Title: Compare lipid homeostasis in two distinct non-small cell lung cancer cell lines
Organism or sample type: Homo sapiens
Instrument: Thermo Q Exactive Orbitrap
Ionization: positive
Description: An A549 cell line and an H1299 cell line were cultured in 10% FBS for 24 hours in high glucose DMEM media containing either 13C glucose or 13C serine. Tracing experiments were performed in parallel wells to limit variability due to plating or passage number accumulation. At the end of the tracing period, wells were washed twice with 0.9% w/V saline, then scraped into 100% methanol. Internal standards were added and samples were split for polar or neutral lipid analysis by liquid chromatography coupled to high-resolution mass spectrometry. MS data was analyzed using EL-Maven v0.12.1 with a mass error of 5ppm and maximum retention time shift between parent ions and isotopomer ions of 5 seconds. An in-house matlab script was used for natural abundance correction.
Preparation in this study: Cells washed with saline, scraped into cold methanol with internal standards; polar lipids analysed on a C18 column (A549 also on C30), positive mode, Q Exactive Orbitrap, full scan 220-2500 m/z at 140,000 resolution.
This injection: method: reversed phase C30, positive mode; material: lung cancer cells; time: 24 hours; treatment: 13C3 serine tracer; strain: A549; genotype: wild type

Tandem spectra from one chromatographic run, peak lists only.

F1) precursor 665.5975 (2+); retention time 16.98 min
s (50-100%): 100.1120 381.3834 383.3990 647.6443
m (15-50%): 117.1385 364.3568 366.3726

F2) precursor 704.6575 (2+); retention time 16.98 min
s (50-100%): 105.0698 184.0734 359.3127 360.3158 385.3294 386.3315
m (15-50%): 106.0731 117.0695 131.0857 132.0890 358.3110 384.3271 387.3358 402.3553 403.3581
w (0-15%): 95.7831 120.0811 122.0962 145.1012 146.1036 174.8452 180.6987 185.0762 190.2204 192.0104 274.2095 356.3006 376.3410

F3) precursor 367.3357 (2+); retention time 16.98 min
s (50-100%): 367.3351
m (15-50%): 81.0697 95.0854 133.1011 145.1011 147.1168 159.1164 285.2972
w (0-15%): 52.5152 57.0701 61.4492 68.1224 93.0705 97.1006 105.0696 109.1013 111.1165 121.1005 123.1165 131.0857 173.1318 187.1477 201.1650

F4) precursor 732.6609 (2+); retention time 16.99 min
s (50-100%): 105.0699 384.3261 385.3289 386.3373 387.3445 388.3480
m (15-50%): 106.0733 401.3525 402.3560 403.3611 404.3710 405.3737 669.6145
w (0-15%): 117.0698 122.0963 131.0855 132.0895 145.1011 355.2981 356.3006 665.5941 668.6141

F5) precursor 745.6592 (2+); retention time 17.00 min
s (50-100%): 105.0698 384.3259 385.3293 386.3414 387.3445
m (15-50%): 60.0810 131.0857 401.3529 402.3566 403.3681 404.3713 668.6173
w (0-15%): 59.0605 95.0857 106.0734 117.0703 122.0963 145.1010 184.0736 355.2998 356.3020 367.2997 665.5918

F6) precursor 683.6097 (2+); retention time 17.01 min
s (50-100%): 382.3867 384.3257 647.6358
m (15-50%): 100.1120 105.0697 131.0854 355.2993 381.3837 383.3898 401.3523
w (0-15%): 101.1153 117.0698 117.1386 122.0960 145.1011 364.3562 365.3602 366.3636 386.3422

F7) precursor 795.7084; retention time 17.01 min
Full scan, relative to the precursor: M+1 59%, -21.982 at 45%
s (50-100%): 111.0916

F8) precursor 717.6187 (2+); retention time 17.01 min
s (50-100%): 105.0698 384.3256 385.3286 386.3415 387.3445
m (15-50%): 131.0853 401.3521 402.3557 403.3670 404.3708
w (0-15%): 91.9980 106.0733 117.0696 122.0965 184.0732 187.1491 355.2988 356.3018 358.3098 367.3000 372.3269 373.3289 376.3380 382.3104 399.3354 400.3186 417.3472 668.6152

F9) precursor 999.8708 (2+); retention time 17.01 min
s (50-100%): 384.3253 401.3530
m (15-50%): 105.0698 665.5953
w (0-15%): 70.3646 73.0467 91.0569 98.7077 117.0697 120.8124 131.0849 137.1514 145.1012 187.6923 212.2208 299.0598 354.7578 355.0682 355.2993 356.0716 359.0259 438.4869 502.0118 674.4732 786.9882

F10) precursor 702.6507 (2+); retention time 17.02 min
s (50-100%): 384.3257 385.3290
m (15-50%): 105.0698 117.0698 131.0854 358.3099 375.3362 401.3524 402.3554
w (0-15%): 106.0731 122.0962 132.0887 145.1010 201.1638 355.2991 356.3023 367.2977 639.5821 666.5991

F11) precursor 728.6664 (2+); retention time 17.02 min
s (50-100%): 384.3258
m (15-50%): 105.0700 401.3525
w (0-15%): 117.0698 131.0853 145.1011 355.2991 367.2995 386.3428 403.3690 665.5945

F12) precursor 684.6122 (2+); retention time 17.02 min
s (50-100%): 384.3260 385.3287
m (15-50%): 100.1120 105.0698 117.0698 131.0858 382.3843 383.3901 386.3412 401.3522 402.3544 648.6371
w (0-15%): 67.2638 101.1153 114.4443 118.0495 132.0885 145.1009 173.1316 355.2973 356.3016 365.3613 368.3079 381.3854 384.3766 384.3959 387.3459 394.6215

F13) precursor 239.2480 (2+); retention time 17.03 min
s (50-100%): 239.2479
w (0-15%): 56.6741 57.8063 61.8377 89.0594 124.1791 134.8687 139.1263 157.1697

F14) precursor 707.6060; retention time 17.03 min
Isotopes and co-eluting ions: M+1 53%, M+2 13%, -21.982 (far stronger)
s (50-100%): 707.6051
w (0-15%): 91.9925 184.0744 287.8472 305.9949 327.3126 357.9882 473.0166

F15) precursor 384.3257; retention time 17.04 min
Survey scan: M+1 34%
s (50-100%): 57.0700 59.0492 73.0283 88.9896 103.0752 276.6939
m (15-50%): 90.9819 119.9978

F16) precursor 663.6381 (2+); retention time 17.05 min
s (50-100%): 100.1121 381.3831
m (15-50%): 364.3575 645.6330
w (0-15%): 83.0855 96.3700 117.1383 307.5052 383.3977 495.2635 551.3279 663.6349

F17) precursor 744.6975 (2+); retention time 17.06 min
s (50-100%): 384.3255 386.3410
m (15-50%): 60.0809 105.0697 401.3522 403.3683
w (0-15%): 59.0606 117.0696 122.0962 131.0853 184.0732 355.2987 667.6117

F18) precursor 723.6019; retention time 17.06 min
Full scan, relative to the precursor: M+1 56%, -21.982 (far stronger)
s (50-100%): 723.5995
w (0-15%): 59.0606 89.0945 200.9435 335.4118 589.0963 690.3030 701.3950

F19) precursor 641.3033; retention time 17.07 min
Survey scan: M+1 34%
s (50-100%): 91.9981 105.0696 271.7457 337.9206 358.3112 483.4623
m (15-50%): 55.0065 57.0698 113.0532 254.9371 279.9487

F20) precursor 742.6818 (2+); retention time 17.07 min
s (50-100%): 58.0653 384.3264 386.3413
m (15-50%): 105.0697 401.3520 403.3658
w (0-15%): 52.5455 58.0679 60.8689 61.0254 66.2053 68.1953 74.3083 90.8469 91.9919 100.2727 103.3119 104.8616 120.9264 131.0854 353.4584 355.3016 390.4788

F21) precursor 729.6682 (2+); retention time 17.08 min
s (50-100%): 384.3253 385.3291
m (15-50%): 105.0698 117.0697 131.0854 386.3412 401.3526 402.3549 412.3568 429.3827
w (0-15%): 81.0698 122.0963 143.0847 145.1012 173.1322 201.1637 229.1941 355.2972 356.3023 367.2968 383.3300 387.3430 403.3686 637.9953 666.5966

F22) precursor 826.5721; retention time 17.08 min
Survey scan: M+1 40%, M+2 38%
s (50-100%): 184.0733
w (0-15%): 86.0964

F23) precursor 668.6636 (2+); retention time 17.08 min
s (50-100%): 105.0698 386.3416 387.3452
m (15-50%): 100.1121 101.1153 106.0732 131.0855 382.3868 383.3910 384.3276 384.3958 385.3303 385.4050 650.6550
w (0-15%): 74.3962 89.0478 96.1576 117.0698 122.0966 144.2058 271.8321 340.7346 355.3022 366.3615 367.3732 381.3831 386.4052 485.1122

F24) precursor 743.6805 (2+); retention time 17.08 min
s (50-100%): 59.0606
m (15-50%): 58.0653 384.3260 385.3295 386.3407 387.3441 404.3709
w (0-15%): 53.6335 53.7962 60.4929 62.2624 74.6825 77.5938 94.1916 97.5469 105.0701 252.5954 268.9036 293.4523 316.7316 355.2968 375.7528 421.3007 494.9169 651.1428 668.5993 678.4249

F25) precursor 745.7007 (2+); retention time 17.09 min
s (50-100%): 105.0697 384.3259 385.3288 386.3411 387.3441 401.3531
m (15-50%): 60.0810 131.0856 402.3548 403.3660 404.3703
w (0-15%): 59.0492 59.0605 95.0859 106.0732 112.2102 117.0697 122.0966 145.1011 184.0732 234.7460 355.2987 356.3026 371.8556 385.2839 539.3771 665.5930 668.6102

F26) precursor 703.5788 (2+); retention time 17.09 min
s (50-100%): 184.0733 385.3290
m (15-50%): 105.0698 131.0855 358.3099 359.3132 384.3261 386.3326 401.3511 402.3562 403.3584
w (0-15%): 86.0963 106.0733 117.0696 118.0731 122.0962 132.0889 145.1011 355.2981 356.3046 357.3040 368.3012 375.3363 376.3386 387.3450 640.5892 667.5989

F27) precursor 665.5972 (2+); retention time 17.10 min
s (50-100%): 100.1120 381.3836 383.3991 647.6442
m (15-50%): 117.1384 364.3567 366.3727
w (0-15%): 83.0855

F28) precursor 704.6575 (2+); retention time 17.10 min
s (50-100%): 184.0733
m (15-50%): 105.0698 359.3130 385.3285 386.3319
w (0-15%): 86.0962 106.0731 117.0698 131.0855 185.0764 356.3023 358.3099 360.3178 384.3270 387.3354 402.3553 403.3598 641.5847

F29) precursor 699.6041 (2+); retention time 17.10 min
s (50-100%): 105.0697 384.3257
m (15-50%): 117.0696 131.0854 355.2987 382.3091 399.3372 400.3586 401.3520 417.3472
w (0-15%): 53.6236 59.1082 68.7444 78.4154 92.9071 103.2245 110.4749 122.0961 124.5320 129.9162 143.0858 376.0010

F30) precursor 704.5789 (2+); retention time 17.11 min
s (50-100%): 184.0733
m (15-50%): 385.3293 386.3317
w (0-15%): 86.0963 105.0698 131.0856 185.0769 358.3100 359.3141 360.3154 384.3282 402.3566 403.3596

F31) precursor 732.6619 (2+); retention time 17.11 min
s (50-100%): 105.0698 385.3289 386.3376 387.3448 388.3480
m (15-50%): 106.0731 131.0855 384.3258 401.3523 402.3554 403.3615 404.3709
w (0-15%): 117.0698 118.0731 122.0964 132.0888 145.1014 355.2996 356.3022 357.3047 405.3745 665.5956 669.6189

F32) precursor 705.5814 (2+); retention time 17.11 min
s (50-100%): 184.0733
w (0-15%): 86.0963 185.0768

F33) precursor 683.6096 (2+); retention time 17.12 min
s (50-100%): 382.3866 384.3256 647.6354
m (15-50%): 100.1120 105.0698 131.0854 381.3840 383.3896 401.3519
w (0-15%): 101.1154 117.0697 117.1384 145.1011 355.3005 364.3544 365.3611 366.3630 367.2992 386.3398

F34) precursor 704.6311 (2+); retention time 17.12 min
s (50-100%): 184.0733
w (0-15%): 86.0963 105.0698 124.9998 185.0767 359.3127 385.3286 386.3321 402.3561 403.3590 704.6352

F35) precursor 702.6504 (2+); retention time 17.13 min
s (50-100%): 105.0698 384.3254 385.3287
m (15-50%): 117.0697 131.0855 355.2990 358.3096 401.3520 402.3552
w (0-15%): 106.0732 122.0962 132.0889 145.1012 159.1168 173.1328 187.1484 356.3018 367.2973 368.3004 375.3347 386.3410 666.5997

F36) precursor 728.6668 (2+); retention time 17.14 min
s (50-100%): 384.3256
m (15-50%): 105.0697 131.0853 386.3428 401.3522
w (0-15%): 117.0698 122.0964 145.1011 355.2982 367.3008 545.4974 665.5948

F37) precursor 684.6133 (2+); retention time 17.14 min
s (50-100%): 105.0698 384.3257 385.3289
m (15-50%): 100.1120 106.0732 117.0697 131.0856 145.1011 382.3869 383.3890 386.3409 401.3536 402.3553 648.6361
w (0-15%): 81.0699 118.0499 118.0732 122.0966 132.0889 143.0862 187.1485 355.2985 356.3033 366.3640 381.3838 384.3768 384.3931 387.3431

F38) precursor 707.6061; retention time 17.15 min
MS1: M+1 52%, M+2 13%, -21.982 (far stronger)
s (50-100%): 707.6052
w (0-15%): 71.0534 86.0963 91.9913 184.0734 185.0773 319.0991 461.1056 515.5020

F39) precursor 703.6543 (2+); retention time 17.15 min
s (50-100%): 184.0733
w (0-15%): 86.0963 105.0698 358.3110 359.3140 384.3255 385.3289 386.3337 401.3534 402.3560

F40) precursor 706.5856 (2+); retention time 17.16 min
s (50-100%): 184.0733
w (0-15%): 86.0963 185.0772

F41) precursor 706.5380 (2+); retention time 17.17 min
s (50-100%): 184.0733
w (0-15%): 86.0963 185.0768

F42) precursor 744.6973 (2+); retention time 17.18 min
s (50-100%): 384.3257 386.3413
m (15-50%): 105.0698 401.3523 403.3679
w (0-15%): 59.0605 60.0810 117.0697 122.0965 131.0854 355.2984 667.6130

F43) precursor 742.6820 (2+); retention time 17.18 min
s (50-100%): 58.0653 384.3254 386.3414
m (15-50%): 105.0698 401.3519 403.3687
w (0-15%): 117.0699 122.0963 131.0854 355.3006 367.2978

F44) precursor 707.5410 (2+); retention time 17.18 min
s (50-100%): 184.0734
m (15-50%): 185.0772
w (0-15%): 86.0965

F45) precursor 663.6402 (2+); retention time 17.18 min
s (50-100%): 100.1120 381.3842
m (15-50%): 364.3565 495.2633 645.6301
w (0-15%): 52.0689 56.7021 71.1946 72.5943 74.1048 85.7833 94.5814 99.7225 103.3237 111.4594 112.2059 117.1383 121.0535 147.6815 202.3658 264.9656 439.1977 477.1345 511.6713 686.0339

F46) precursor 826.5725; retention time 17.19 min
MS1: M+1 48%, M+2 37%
s (50-100%): 184.0733
w (0-15%): 86.0964

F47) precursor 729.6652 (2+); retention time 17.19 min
s (50-100%): 105.0699 384.3256 386.3419
m (15-50%): 117.0698 131.0857 385.3290 387.3447 401.3530 403.3687 412.3574 429.3834
w (0-15%): 106.0734 122.0964 143.0854 145.1014 146.9825 159.1160 173.1322 189.2704 201.1639 355.2984 383.3295 402.3534 483.7214 603.1314 666.5967 667.6082 693.6294

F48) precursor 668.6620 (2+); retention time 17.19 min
s (50-100%): 105.0699 386.3411 387.3450
m (15-50%): 100.1120 101.1153 106.0731 131.0854 383.3925 384.3263 384.4008 385.3298 385.4045 650.6548
w (0-15%): 95.0855 117.0696 117.1386 122.0965 132.0887 145.1014 355.3006 356.3005 366.3654 367.3726 382.3900 386.4089 402.3583 403.3645 404.3719

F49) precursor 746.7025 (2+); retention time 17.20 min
s (50-100%): 384.3257 401.3521
m (15-50%): 105.0698 131.0854
w (0-15%): 117.0697 145.1011 355.2994 367.2987 665.5963

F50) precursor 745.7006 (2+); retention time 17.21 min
s (50-100%): 105.0698 384.3259 385.3288 386.3415 387.3448
m (15-50%): 60.0809 131.0858 401.3526 402.3555 403.3679 404.3706
w (0-15%): 106.0732 117.0698 122.0965 145.1014 355.2992 356.3027 368.3023 668.6205

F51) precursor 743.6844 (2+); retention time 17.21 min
s (50-100%): 58.0654 59.0606
m (15-50%): 105.0694 384.3254 385.3303 386.3410 387.3445
w (0-15%): 106.0730 117.0696 122.0961 131.0860 144.9606 173.9431 255.1123 272.6609 273.6255 341.4234 401.3527 402.3536 403.3667 404.3720 483.0123 708.3247
